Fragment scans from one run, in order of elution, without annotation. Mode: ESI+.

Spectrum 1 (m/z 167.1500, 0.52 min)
mz	167.154	143.996	125.986	120.980	102.970	84.959
rel. int.	41	7	3	16	26	100

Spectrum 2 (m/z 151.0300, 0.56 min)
mz	146.029	128.019	123.013	118.034	110.008	105.003	100.024	86.992	82.014
rel. int.	14	100	5	14	11	28	50	10	9

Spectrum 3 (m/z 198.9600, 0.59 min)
mz	166.801	158.002	152.982	134.972	125.002	116.962	106.991	100.075	90.976	75.935
rel. int.	6	18	7	97	22	72	7	31	100	7

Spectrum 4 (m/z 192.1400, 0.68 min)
mz	192.137	168.950	150.940	146.029	133.064	131.973	128.019	127.989	118.984	100.024
rel. int.	80	17	9	17	12	8	100	8	10	14

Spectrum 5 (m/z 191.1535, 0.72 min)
mz	191.153	148.987	146.961	128.950	114.982	113.963	105.963	90.947	88.968	84.959
rel. int.	100	6	17	22	4	6	25	6	6	7

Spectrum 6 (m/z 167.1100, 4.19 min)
mz	143.996	125.986	120.980	109.064	107.085	102.970	85.065	84.959
rel. int.	8	3	16	4	3	27	7	100

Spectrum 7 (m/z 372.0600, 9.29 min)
mz	327.007	250.999	174.991	98.984
rel. int.	11	20	36	100

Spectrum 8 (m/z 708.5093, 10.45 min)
mz	663.451	607.388	551.328	525.565	495.264	439.201	383.138	327.077	289.716	260.313
rel. int.	34	47	55	2	100	48	24	12	2	2

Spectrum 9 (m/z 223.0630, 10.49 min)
mz	223.063	181.988	158.972	140.960	130.977	112.967	96.971
rel. int.	45	9	100	54	12	69	11

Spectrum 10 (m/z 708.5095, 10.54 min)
mz	663.452	607.388	560.521	551.326	495.264	453.153	439.202	437.969	383.140	327.078
rel. int.	40	49	2	51	100	2	54	2	30	12

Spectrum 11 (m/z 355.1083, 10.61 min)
mz	355.109	308.900	103.075	95.086	91.054	82.945
rel. int.	100	11	11	6	6	11

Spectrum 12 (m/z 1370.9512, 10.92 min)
mz	664.718	663.451	607.388	551.326	495.264	485.346	439.201	383.140	327.076	255.286
rel. int.	4	57	58	47	100	4	52	20	6	4

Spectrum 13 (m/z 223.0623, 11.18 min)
mz	223.063	181.987	171.860	158.972	156.970	140.961	130.073	112.966	111.968	109.885
rel. int.	100	19	13	100	14	71	12	86	19	11

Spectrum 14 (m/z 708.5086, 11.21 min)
mz	663.451	607.389	551.326	495.263	439.201	392.983	383.138	327.076	278.194	91.914
rel. int.	43	62	50	100	49	2	33	12	3	3

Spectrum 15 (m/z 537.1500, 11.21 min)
mz	504.296	355.069	299.304	299.060	285.008	282.278	281.294	195.211	124.963	91.057
rel. int.	3	5	15	6	3	100	29	3	3	5

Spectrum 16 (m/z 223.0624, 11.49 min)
mz	223.063	207.032	158.971	150.887	148.019	140.961	112.966	96.971
rel. int.	100	6	22	4	4	17	19	4

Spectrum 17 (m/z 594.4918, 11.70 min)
mz	340.023	311.311	310.309	183.063	145.122	133.885	81.876
rel. int.	4	32	26	4	100	4	5

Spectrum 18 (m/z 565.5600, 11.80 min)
mz	565.565	327.335	310.309	309.324	299.304	282.278	281.294
rel. int.	11	15	95	31	18	100	28

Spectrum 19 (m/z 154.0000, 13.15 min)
mz	130.989	119.957	113.016	112.966	110.016	101.011	99.006	98.007	90.000	89.002
rel. int.	37	23	21	29	20	100	26	21	65	46

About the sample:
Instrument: Q Exactive
This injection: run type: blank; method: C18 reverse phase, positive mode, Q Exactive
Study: Soil DOM
